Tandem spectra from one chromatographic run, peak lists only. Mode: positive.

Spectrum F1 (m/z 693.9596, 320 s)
m/z (Th)	Rel. Int.
161.1309	1
189.1624	1
201.1648	1
215.1802	1
339.2734	5
414.3002	100
415.3038	25
416.3058	3
432.3112	25
433.3122	9
434.3237	1
450.3245	1
472.3030	14
473.3016	2
488.2708	7
489.2678	2
506.2773	4
524.2846	2

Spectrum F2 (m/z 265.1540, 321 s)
m/z (Th)	Rel. Int.
72.9586	21
81.0694	20
93.0690	22
95.0861	21
107.0847	41
109.0983	17
113.9875	100
121.1018	19
131.9969	50
135.1170	17
145.1014	16
149.1318	35
150.0070	74
161.1319	36
163.1471	16
168.0175	48
208.1225	31
217.1264	18

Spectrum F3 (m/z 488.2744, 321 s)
m/z (Th)	Rel. Int.
339.1494	2
355.2074	2
357.8528	2
373.2301	2
414.2983	6
415.3050	2
428.1212	2
461.7548	2
470.2646	4
471.2647	3
479.7634	2
480.7676	2
485.1920	2
486.2452	2
488.2683	100

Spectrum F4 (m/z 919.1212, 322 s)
m/z (Th)	Rel. Int.
412.2786	1
414.3022	6
415.3052	2
432.3151	10
433.3133	5
450.3205	13
451.3314	3
467.3419	1
472.3035	100
473.3050	22
474.3094	3

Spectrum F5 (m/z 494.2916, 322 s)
m/z (Th)	Rel. Int.
95.0860	7
109.1005	8
111.1155	8
137.1323	6
141.0192	6
141.1266	6
147.1157	6
149.1307	6
155.1428	8
163.1466	10
245.2240	11
263.2356	15
281.2477	17
299.2544	11
319.2214	16
320.2208	6
476.2736	8
494.2869	100

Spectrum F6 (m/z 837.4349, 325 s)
m/z (Th)	Rel. Int.
191.0922	5
467.3455	10
485.2714	4
485.3634	79
486.3636	27
587.2226	4
622.0303	4
659.3993	5
661.2231	4
661.3936	100
662.3990	35
663.3959	9
664.4083	5
690.9783	4
837.4261	52

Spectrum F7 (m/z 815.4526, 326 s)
m/z (Th)	Rel. Int.
141.0186	4
165.0910	100
166.0942	6
256.1405	3
293.2869	5
301.2182	3
427.3577	13
428.3599	4
433.2844	3
445.3680	27
446.3730	9
447.3777	4
449.6629	2
603.3880	4
710.7532	2
765.7452	3

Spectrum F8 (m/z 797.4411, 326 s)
m/z (Th)	Rel. Int.
109.1014	6
165.0911	100
166.0958	12
341.2124	5
368.9613	5
405.3560	6
423.3612	8
427.3625	14
432.1244	5
445.3628	8
580.9496	5

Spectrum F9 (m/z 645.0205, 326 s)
m/z (Th)	Rel. Int.
217.1268	19
229.1933	21
299.1409	100
313.1544	35
441.1628	30
540.5280	22
582.2634	24
645.0172	74

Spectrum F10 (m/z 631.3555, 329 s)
m/z (Th)	Rel. Int.
155.0700	4
199.0210	12
217.0308	7
217.1926	4
220.9353	3
299.1368	3
365.3169	7
366.3264	3
383.3306	15
397.3073	4
401.3370	6
455.3128	3
457.3295	9
458.3271	3
459.3444	100
460.3469	13
477.3511	7
560.3713	4

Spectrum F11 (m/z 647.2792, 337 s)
m/z (Th)	Rel. Int.
190.0868	8
205.0981	9
255.1122	9
286.1284	4
299.1038	8
299.1391	100
300.1407	17
301.1183	14
309.1234	5
327.1336	11
329.1503	6
411.1541	4
413.1692	6
441.1656	18
443.1805	17
444.1826	6
470.2863	7
647.2740	34

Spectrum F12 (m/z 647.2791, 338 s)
m/z (Th)	Rel. Int.
115.0380	4
190.0864	5
205.0958	5
255.1140	7
269.1322	4
286.1300	4
299.1394	100
300.1433	19
301.1194	9
313.1531	4
327.1309	9
329.1498	7
413.1690	4
441.1666	12
442.1688	6
443.1826	9
515.2283	3
647.2710	23

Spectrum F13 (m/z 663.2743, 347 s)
m/z (Th)	Rel. Int.
298.8669	6
299.1396	100
300.1430	20
313.1198	22
326.1258	27
327.1301	6
327.1503	10
437.1845	7
442.1781	13
443.1768	20
467.2729	7
484.2895	8
485.3062	11
487.2842	5
487.3702	6
622.0206	6
660.3412	8
663.2816	11

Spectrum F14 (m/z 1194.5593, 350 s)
m/z (Th)	Rel. Int.
155.0703	14
159.0664	3
173.0839	2
191.0921	5
205.1060	6
235.1163	2
331.1283	2
367.1580	3
368.1651	2
501.9683	2
543.2391	3
597.2686	100
598.2681	30
599.2772	8
687.4390	2
1020.4068	2

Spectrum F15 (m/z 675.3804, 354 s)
m/z (Th)	Rel. Int.
163.0601	2
175.1533	2
335.2480	3
346.1646	2
453.0538	2
481.3337	11
482.3286	3
483.3423	4
498.2777	2
498.3194	15
499.3371	100
500.3408	36
501.3524	13
502.3605	3
507.6938	2
626.1795	2
657.3685	5
675.3734	19

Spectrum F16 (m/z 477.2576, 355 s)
m/z (Th)	Rel. Int.
80.9455	2
82.9433	3
165.0907	7
339.1613	2
395.2235	14
396.2227	3
413.2381	24
414.2437	6
431.2488	84
432.2145	2
432.2521	18
433.2502	8
449.2577	100
450.2611	26
451.2629	6
467.2673	18
468.2685	8
469.2730	3

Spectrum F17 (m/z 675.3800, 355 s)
m/z (Th)	Rel. Int.
109.0994	3
243.2134	3
261.2213	9
263.2368	4
313.1470	3
333.1026	3
335.2627	4
430.1700	5
481.3400	6
482.3353	3
497.3672	5
498.3158	3
498.3614	3
499.3396	100
500.3393	32
501.3558	6
529.2060	3
675.3778	23

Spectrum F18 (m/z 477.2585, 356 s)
m/z (Th)	Rel. Int.
81.0689	3
165.0849	5
341.1098	3
395.2275	26
396.2249	9
413.2391	35
414.2139	5
414.2420	6
415.2461	4
421.0654	4
431.2492	71
432.2479	16
437.2186	3
449.2597	100
450.2602	41
451.2628	7
467.2685	16
468.2707	7

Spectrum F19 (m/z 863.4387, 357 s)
m/z (Th)	Rel. Int.
173.0833	100
641.3729	42
762.2759	44

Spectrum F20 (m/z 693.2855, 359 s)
m/z (Th)	Rel. Int.
115.0390	16
188.0700	6
205.0983	7
220.9998	6
233.0907	13
255.1109	7
269.0959	6
269.1309	11
297.1217	12
301.1535	12
329.1147	33
329.1502	100
330.1165	10
330.1507	22
347.1190	12
471.3622	5
501.3533	5
515.3302	5

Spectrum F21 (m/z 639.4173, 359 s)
m/z (Th)	Rel. Int.
137.1359	7
141.0182	5
165.0904	100
166.0925	6
205.1253	5
217.0295	6
265.1914	5
337.2747	7
359.1683	5
412.2829	6
427.3588	9
428.3535	11

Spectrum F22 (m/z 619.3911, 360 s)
m/z (Th)	Rel. Int.
125.9905	5
165.0906	9
199.0221	8
331.9567	6
351.9576	5
353.9536	5
393.9717	16
413.9767	14
415.9718	13
443.3506	16
444.3507	7
455.9859	17
457.9851	8
475.9940	21
477.9915	35
540.0061	100
541.0071	9
558.0179	36

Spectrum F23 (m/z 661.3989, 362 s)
m/z (Th)	Rel. Int.
165.0927	2
257.1061	2
321.2764	2
329.1489	2
464.3332	1
467.3582	4
468.9579	2
483.3833	4
484.3412	2
484.3835	2
485.3600	100
485.4360	2
486.3651	26
487.3635	4
643.3936	2
659.3308	2
659.4011	2
661.3912	19

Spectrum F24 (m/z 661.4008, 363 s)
m/z (Th)	Rel. Int.
166.0938	3
199.0233	4
396.8336	3
409.1127	2
467.3673	2
483.3746	4
485.3606	100
486.3668	27
487.3737	36
488.3768	17
513.2613	3
643.3724	3
645.3966	4
661.3951	26

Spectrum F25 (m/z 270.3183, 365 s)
m/z (Th)	Rel. Int.
102.1282	3
114.1284	2
132.9270	3
184.2034	5
185.2081	3
186.2212	59
187.2254	9
270.3142	100

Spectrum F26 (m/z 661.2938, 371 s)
m/z (Th)	Rel. Int.
145.0273	5
155.0695	7
189.1012	5
190.0886	12
313.1557	100
314.1592	41
315.1655	5
329.1555	8
331.1280	5
341.1532	10
395.1565	5
455.1862	18
456.1846	6
457.1985	10
485.3542	14
487.3742	13
608.2553	5
646.3360	6

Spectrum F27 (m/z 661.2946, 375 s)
m/z (Th)	Rel. Int.
190.0860	5
255.1138	9
299.1414	7
300.1476	7
313.1550	100
314.1585	23
315.1361	12
329.1440	4
340.1404	6
341.1516	11
423.1544	5
427.1881	4
455.1811	15
456.1859	5
457.1958	14
458.2063	5
487.3757	4
529.2471	4

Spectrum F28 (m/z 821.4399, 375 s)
m/z (Th)	Rel. Int.
133.0863	5
165.0905	10
166.0935	6
199.0194	9
204.0856	9
217.0326	32
367.1758	6
469.3652	95
470.3705	35
471.3515	6
644.0123	5
645.3257	5
645.3990	100
646.4026	48
647.4028	18
775.4015	5
821.4310	56

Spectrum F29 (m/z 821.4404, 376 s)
m/z (Th)	Rel. Int.
138.0566	3
155.0687	3
165.0904	4
186.0744	4
199.0209	4
217.0329	16
469.3669	100
470.3673	23
471.3738	4
627.3858	6
628.3889	8
629.4091	4
645.3976	89
646.3992	32
647.4011	6
648.4003	3
788.5082	3
821.4316	50

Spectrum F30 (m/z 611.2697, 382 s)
m/z (Th)	Rel. Int.
151.0726	8
200.9516	8
279.1169	7
281.0549	5
311.1379	100
312.1432	22
313.1484	8
335.2035	5
431.1905	6
449.2011	9
467.2188	6
524.2466	6
535.0622	6
538.2598	7
582.1806	6

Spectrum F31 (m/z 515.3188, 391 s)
m/z (Th)	Rel. Int.
86.0965	6
104.1071	46
105.1114	4
313.2729	6
415.2210	4
459.2488	100
460.2469	12
462.2327	10
463.2328	3
476.7719	5

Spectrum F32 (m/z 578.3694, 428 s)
m/z (Th)	Rel. Int.
304.9096	7
381.1131	5
476.9080	5
578.3647	100

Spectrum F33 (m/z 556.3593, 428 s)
m/z (Th)	Rel. Int.
87.0442	5
89.0588	5
177.1101	6
188.1017	11
268.1224	5
432.1891	5
556.3523	100

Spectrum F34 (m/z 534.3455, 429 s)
m/z (Th)	Rel. Int.
262.9205	100
330.9058	50
411.1428	44
443.2084	48
452.8052	41
531.3279	40
531.8134	65

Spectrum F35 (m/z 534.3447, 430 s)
m/z (Th)	Rel. Int.
262.9166	5
447.2307	4
522.8928	4
531.3358	6
531.8320	5
532.4228	4
534.3372	100

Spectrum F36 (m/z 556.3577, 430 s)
m/z (Th)	Rel. Int.
524.4687	6
553.3445	10
553.8367	7
556.3494	100

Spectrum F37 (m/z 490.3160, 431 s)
m/z (Th)	Rel. Int.
103.0371	5
216.9200	5
363.2407	4
420.0233	4
490.3096	100

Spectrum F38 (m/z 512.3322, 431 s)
m/z (Th)	Rel. Int.
270.1320	100
510.3274	96

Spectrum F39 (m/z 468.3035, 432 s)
m/z (Th)	Rel. Int.
262.9200	61
362.2358	100
420.1937	47
450.1449	44
465.2952	44

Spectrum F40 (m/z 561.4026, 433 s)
m/z (Th)	Rel. Int.
422.8229	5
561.3984	100

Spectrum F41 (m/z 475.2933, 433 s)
m/z (Th)	Rel. Int.
346.2726	5
454.2666	4
473.3466	100
475.2889	65

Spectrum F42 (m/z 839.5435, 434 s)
m/z (Th)	Rel. Int.
496.8620	2
654.9291	2
839.5332	100

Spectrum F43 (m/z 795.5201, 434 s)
m/z (Th)	Rel. Int.
651.0911	3
795.5107	100

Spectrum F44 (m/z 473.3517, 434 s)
m/z (Th)	Rel. Int.
105.0719	6
297.1123	5
473.3486	100

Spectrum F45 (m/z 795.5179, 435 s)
m/z (Th)	Rel. Int.
794.4448	3
795.5057	100

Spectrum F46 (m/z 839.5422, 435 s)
m/z (Th)	Rel. Int.
773.4470	6
835.5815	5
839.5365	100

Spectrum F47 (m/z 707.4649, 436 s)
m/z (Th)	Rel. Int.
130.0887	2
707.4551	100

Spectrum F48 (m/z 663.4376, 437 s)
m/z (Th)	Rel. Int.
484.3446	4
485.3194	3
605.4219	3
635.1050	3
663.4305	100

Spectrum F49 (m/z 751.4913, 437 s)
m/z (Th)	Rel. Int.
193.0837	4
367.2621	4
751.4816	100

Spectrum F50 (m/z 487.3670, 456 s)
m/z (Th)	Rel. Int.
168.9560	100
259.9506	100
290.9339	100

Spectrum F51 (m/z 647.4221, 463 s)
m/z (Th)	Rel. Int.
199.0221	8
389.2372	4
471.3804	100
472.3811	34
473.3908	7

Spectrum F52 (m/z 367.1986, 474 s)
m/z (Th)	Rel. Int.
82.9813	5
97.9671	8
105.0000	17
119.0168	11
123.0097	6
133.0314	4
151.0079	6
151.0408	6
191.0389	5
193.0478	5
209.0480	7
215.0628	10
223.0619	5
227.0571	8
231.0671	8
237.0816	6
249.0800	5
367.1935	100

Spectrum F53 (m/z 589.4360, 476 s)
m/z (Th)	Rel. Int.
367.1921	69
373.2106	75
411.3610	100

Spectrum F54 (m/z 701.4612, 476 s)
m/z (Th)	Rel. Int.
265.1192	4
367.1890	6
368.1953	11
369.2021	3
371.1925	7
372.1959	5
373.2097	100
374.2122	15
375.0331	4
375.2156	3

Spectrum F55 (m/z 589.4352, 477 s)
m/z (Th)	Rel. Int.
332.2140	6
373.2003	7
411.3624	12
557.9992	4
589.4276	100

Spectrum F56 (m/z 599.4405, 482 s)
m/z (Th)	Rel. Int.
319.1947	54
320.1956	6
321.2019	1
325.2117	1
326.2089	1
337.2045	100
338.2082	27
339.2113	3
355.2171	15
356.2195	4
360.2216	1
411.2077	1

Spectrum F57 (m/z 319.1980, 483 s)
m/z (Th)	Rel. Int.
97.9657	17
109.1005	16
110.9753	45
127.0079	15
128.9854	42
133.0322	16
146.9940	23
153.0272	18
171.0334	15
184.0391	15
193.0552	14
239.0984	21
319.1959	100

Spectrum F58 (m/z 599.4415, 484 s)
m/z (Th)	Rel. Int.
319.1934	36
320.1964	5
321.1952	1
337.2057	100
338.2080	19
339.2058	3
341.2013	1
353.2042	1
355.2188	15
356.2200	5
597.2725	1

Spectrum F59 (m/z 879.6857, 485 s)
m/z (Th)	Rel. Int.
319.1917	28
320.1989	7
337.2052	100
338.2095	21
355.2160	9
599.4381	8
600.4395	4

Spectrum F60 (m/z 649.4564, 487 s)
m/z (Th)	Rel. Int.
338.2101	4
369.2101	100
370.2128	14
375.2251	5
387.2118	11
459.3299	4

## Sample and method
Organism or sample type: Homo sapiens
MS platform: maXis
Preparation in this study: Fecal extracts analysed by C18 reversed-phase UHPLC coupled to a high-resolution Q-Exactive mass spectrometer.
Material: feces
Clinical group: Crohn's disease
Dataset: IBD Severity Part 2 Human Samples
